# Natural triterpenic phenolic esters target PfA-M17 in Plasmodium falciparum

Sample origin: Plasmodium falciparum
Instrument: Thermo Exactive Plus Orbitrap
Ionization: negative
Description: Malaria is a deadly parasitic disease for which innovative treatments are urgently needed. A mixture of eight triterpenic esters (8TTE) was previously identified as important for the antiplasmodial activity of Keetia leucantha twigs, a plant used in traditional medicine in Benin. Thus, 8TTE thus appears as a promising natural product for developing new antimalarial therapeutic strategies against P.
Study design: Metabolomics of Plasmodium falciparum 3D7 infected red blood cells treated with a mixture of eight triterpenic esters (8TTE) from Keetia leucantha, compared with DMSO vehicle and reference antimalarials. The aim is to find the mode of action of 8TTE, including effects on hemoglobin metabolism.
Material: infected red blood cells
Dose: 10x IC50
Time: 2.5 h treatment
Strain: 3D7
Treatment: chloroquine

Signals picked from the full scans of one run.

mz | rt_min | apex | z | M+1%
467.107 | 18.80 | 4.5e6 | 2 | 57
298.165 | 18.80 | 3.5e6 | - | -
424.305 | 18.80 | 3.4e6 | 1 | 28
400.305 | 18.80 | 2.4e6 | 1 | 25
426.321 | 18.80 | 1.6e6 | 1 | 26
452.300 | 18.80 | 1.4e6 | 1 | 22
533.430 | 18.80 | 9.1e5 | 1 | 35
437.300 | 18.80 | 9.0e5 | 1 | 25
396.274 | 18.80 | 6.7e5 | - | -
398.253 | 18.80 | 6.5e5 | - | -
280.154 | 18.80 | 4.3e5 | - | -
935.221 | 18.81 | 3.5e6 | 1 | 56
422.290 | 18.81 | 1.6e6 | 1 | 25
318.227 | 18.81 | 8.8e5 | - | -
319.214 | 18.81 | 8.5e5 | - | -
438.284 | 18.81 | 8.2e5 | - | -
398.289 | 18.81 | 5.3e5 | - | -
481.399 | 18.82 | 3.5e6 | 1 | 30
442.316 | 18.82 | 1.9e6 | - | -
451.352 | 18.82 | 1.7e6 | 1 | 27
255.170 | 18.82 | 8.7e5 | - | -
283.238 | 18.82 | 7.6e5 | - | -
471.306 | 18.82 | 6.3e5 | - | -
368.279 | 18.82 | 5.4e5 | - | -
383.254 | 18.83 | 3.4e6 | 1 | 23
329.207 | 18.83 | 1.8e6 | 1 | 18
479.383 | 18.83 | 8.3e5 | 1 | 33
299.168 | 18.83 | 5.5e5 | - | -
394.294 | 18.83 | 4.5e5 | - | -
360.291 | 18.84 | 1.0e6 | 1 | 21
408.274 | 18.84 | 5.6e5 | - | -
299.149 | 18.84 | 5.6e5 | - | -
484.374 | 18.84 | 5.2e5 | - | -
399.357 | 18.84 | 4.5e5 | - | -
439.316 | 18.85 | 1.0e6 | 1 | 29
443.319 | 18.85 | 5.2e5 | - | -
566.451 | 18.86 | 7.2e5 | 1 | 38
297.170 | 18.86 | 1.5e6 | 1 | 16
281.186 | 18.86 | 1.0e6 | - | -
327.199 | 18.86 | 9.7e5 | - | -
317.207 | 18.86 | 8.7e5 | - | -
336.193 | 18.86 | 5.6e5 | - | -
279.159 | 18.86 | 5.1e5 | - | -
293.186 | 18.87 | 1.2e6 | 1 | 19
340.284 | 18.87 | 4.7e5 | - | -
617.436 | 18.88 | 4.5e5 | - | -
339.300 | 18.89 | 3.8e6 | 1 | 25
543.363 | 18.89 | 2.5e6 | 1 | 29
458.311 | 18.89 | 2.3e6 | 1 | 30
375.277 | 18.89 | 1.2e6 | 1 | 22
613.404 | 18.89 | 1.2e6 | 1 | 33
460.326 | 18.89 | 1.0e6 | - | -
482.358 | 18.89 | 9.0e5 | 1 | 30
254.211 | 18.89 | 8.5e5 | - | -
380.206 | 18.89 | 8.0e5 | - | -
599.425 | 18.89 | 7.8e5 | 1 | 35
457.399 | 18.89 | 6.2e5 | - | -
601.477 | 18.89 | 6.0e5 | - | -
299.185 | 18.89 | 5.2e5 | - | -
483.415 | 18.89 | 4.8e5 | - | -
546.363 | 18.89 | 4.7e5 | - | -
342.300 | 18.90 | 4.8e6 | 1 | 20
327.227 | 18.90 | 4.3e6 | 1 | 18
255.207 | 18.90 | 4.3e6 | 1 | 15
352.188 | 18.90 | 2.4e6 | 1 | 18
267.207 | 18.90 | 1.6e6 | 1 | 17
291.183 | 18.90 | 1.5e6 | - | -
283.173 | 18.90 | 5.8e5 | - | -
293.180 | 18.90 | 4.9e5 | - | -
386.290 | 18.90 | 4.8e5 | - | -
404.263 | 18.90 | 4.6e5 | - | -
334.178 | 18.91 | 5.7e5 | - | -
345.190 | 18.91 | 4.4e5 | - | -
410.289 | 18.92 | 1.5e6 | 1 | 26
551.368 | 18.92 | 5.3e5 | - | -
551.404 | 18.92 | 5.1e5 | - | -
395.290 | 18.93 | 3.5e6 | 1 | 26
559.394 | 18.93 | 2.4e6 | 1 | 27
304.167 | 18.93 | 2.4e6 | 1 | 17
308.258 | 18.93 | 2.4e6 | 1 | 21
495.342 | 18.93 | 1.9e6 | 1 | 29
582.482 | 18.93 | 6.2e5 | 1 | 43
338.269 | 18.94 | 3.1e6 | 1 | 18
543.399 | 18.94 | 6.6e5 | - | -
527.404 | 18.94 | 6.4e5 | - | -
304.212 | 18.94 | 5.6e5 | - | -
498.389 | 18.95 | 2.1e6 | 1 | 26
335.209 | 18.95 | 1.8e6 | - | -
469.326 | 18.95 | 1.7e6 | 1 | 25
541.384 | 18.95 | 1.2e6 | 1 | 30
627.420 | 18.95 | 1.2e6 | 1 | 39
581.451 | 18.95 | 4.6e5 | - | -
579.399 | 18.96 | 3.8e6 | 1 | 34
542.415 | 18.96 | 1.8e6 | 1 | 35
525.389 | 18.96 | 1.1e6 | 1 | 27
250.216 | 18.96 | 8.9e5 | - | -
540.400 | 18.96 | 8.0e5 | 1 | 29
278.152 | 18.96 | 7.7e5 | - | -
608.425 | 18.96 | 6.3e5 | 1 | 49
555.363 | 18.96 | 5.5e5 | - | -
